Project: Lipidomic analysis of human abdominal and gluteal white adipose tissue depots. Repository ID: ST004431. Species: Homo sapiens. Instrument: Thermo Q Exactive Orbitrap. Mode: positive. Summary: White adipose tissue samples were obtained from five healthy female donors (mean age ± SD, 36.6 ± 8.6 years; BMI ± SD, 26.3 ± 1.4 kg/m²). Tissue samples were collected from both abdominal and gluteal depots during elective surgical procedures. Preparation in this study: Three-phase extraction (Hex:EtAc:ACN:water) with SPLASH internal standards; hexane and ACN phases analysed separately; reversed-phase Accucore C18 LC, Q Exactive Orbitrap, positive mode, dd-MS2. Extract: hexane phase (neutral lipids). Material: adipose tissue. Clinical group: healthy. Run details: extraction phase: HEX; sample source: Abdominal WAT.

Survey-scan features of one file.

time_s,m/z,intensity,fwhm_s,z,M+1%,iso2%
88,418.8806,1.0e5,152,-,-,-
88,282.9053,9.1e4,88,-,-,-
88,280.8906,8.3e4,248,-,-,-
88,510.3909,8.3e4,216,-,-,-
88,361.1992,7.6e4,13,-,-,-
88,263.1647,7.6e4,13,-,-,-
88,284.9082,7.6e4,131,-,-,-
88,751.6289,7.0e4,168,-,-,-
88,268.8648,6.2e4,53,-,-,-
88,281.2114,5.5e4,82,-,-,-
88,340.8640,5.4e4,90,-,-,-
88,296.2306,5.1e4,160,-,-,-
88,352.8372,4.7e4,77,-,-,-
88,768.6683,4.4e4,72,-,-,-
88,752.6049,4.3e4,27,-,-,-
88,280.2355,4.0e4,123,-,-,-
91,339.2169,3.0e5,11,-,-,-
91,284.8500,1.1e5,109,-,-,-
91,267.9180,8.2e4,133,-,-,-
91,408.8516,6.7e4,115,-,-,-
91,327.2165,6.1e4,53,-,-,-
91,267.2323,6.0e4,149,-,-,-
91,336.8522,5.8e4,80,-,-,-
91,901.8059,5.6e4,128,-,-,-
91,837.7746,5.4e4,85,-,-,-
91,291.1956,5.4e4,128,-,-,-
91,598.5061,5.3e4,43,-,-,-
91,781.6744,5.2e4,37,-,-,-
91,262.9262,5.1e4,59,-,-,-
91,476.8393,5.1e4,40,-,-,-
91,294.8675,4.5e4,85,-,-,-
91,254.1391,4.5e4,72,-,-,-
91,297.8980,4.3e4,40,-,-,-
91,404.8395,4.2e4,35,-,-,-
91,279.0938,4.2e4,85,-,-,-
91,367.8832,3.9e4,43,-,-,-
91,272.1860,3.9e4,19,-,-,-
91,808.7398,3.8e4,21,-,-,-
91,794.6863,3.6e4,24,-,-,-
91,776.6416,3.1e4,37,-,-,-
91,640.5168,2.9e4,29,-,-,-
93,293.1753,9.8e5,13,-,-,-
93,337.2013,3.4e5,11,-,-,-
93,338.2329,3.3e5,11,-,-,-
93,354.2277,1.4e5,16,-,-,-
93,265.2167,6.5e4,56,-,-,-
93,419.2480,3.7e4,75,-,-,-
96,312.2537,6.2e5,11,-,-,-
96,602.9311,4.4e4,51,-,-,-
96,358.2954,3.4e4,13,-,-,-
96,363.8309,3.2e4,37,-,-,-
96,484.3448,2.9e4,16,-,-,-
98,358.2016,1.4e6,11,1,23,-
98,313.1438,1.4e6,11,1,21,-
98,335.1258,1.2e6,11,1,20,-
98,351.0998,6.3e5,11,-,-,-
98,302.3058,4.2e5,13,-,-,-
98,329.2327,6.6e4,19,-,-,-
98,319.8800,5.6e4,101,-,-,-
98,372.2748,5.1e4,13,-,-,-
98,646.4543,4.0e4,21,-,-,-
101,269.2479,2.4e5,13,-,-,-
104,486.8683,5.7e4,136,-,-,-
104,323.9320,3.9e4,64,-,-,-
104,369.8275,3.7e4,69,-,-,-
106,267.1724,7.9e5,13,-,-,-
106,464.2866,1.9e5,11,-,-,-
106,270.2148,5.1e4,51,-,-,-
106,337.2740,4.4e4,29,-,-,-
106,818.7237,3.2e4,32,-,-,-
109,324.2173,1.3e6,11,1,18,-
109,317.1154,6.9e5,11,-,-,-
109,527.8694,4.3e4,59,-,-,-
109,491.8767,4.2e4,21,-,-,-
109,425.8417,4.1e4,51,-,-,-
112,421.2334,4.6e5,11,-,-,-
112,444.3097,4.5e5,11,-,-,-
112,255.2323,8.4e4,56,-,-,-
112,488.3593,7.6e4,27,-,-,-
112,259.1908,7.5e4,11,-,-,-
114,336.1960,9.9e4,13,-,-,-
114,273.1852,9.8e4,13,-,-,-
114,532.3855,4.7e4,24,-,-,-
114,435.8709,4.6e4,83,-,-,-
114,642.5326,3.4e4,24,-,-,-
114,404.3014,3.3e4,37,-,-,-
114,369.8873,3.0e4,16,-,-,-
117,444.3324,7.5e4,27,-,-,-
117,732.5486,5.3e4,21,-,-,-
117,737.6133,3.6e4,43,-,-,-
117,420.8247,3.6e4,82,-,-,-
117,738.6605,3.3e4,53,-,-,-
117,499.8463,2.9e4,21,-,-,-
120,400.3061,6.5e4,27,-,-,-
120,585.5295,3.1e4,16,-,-,-
122,644.4950,1.6e5,21,1,38,-
122,688.5221,9.0e4,24,-,-,-
122,311.8689,8.2e4,211,-,-,-
122,356.2793,5.8e4,45,-,-,-
122,766.5324,4.9e4,13,-,-,-
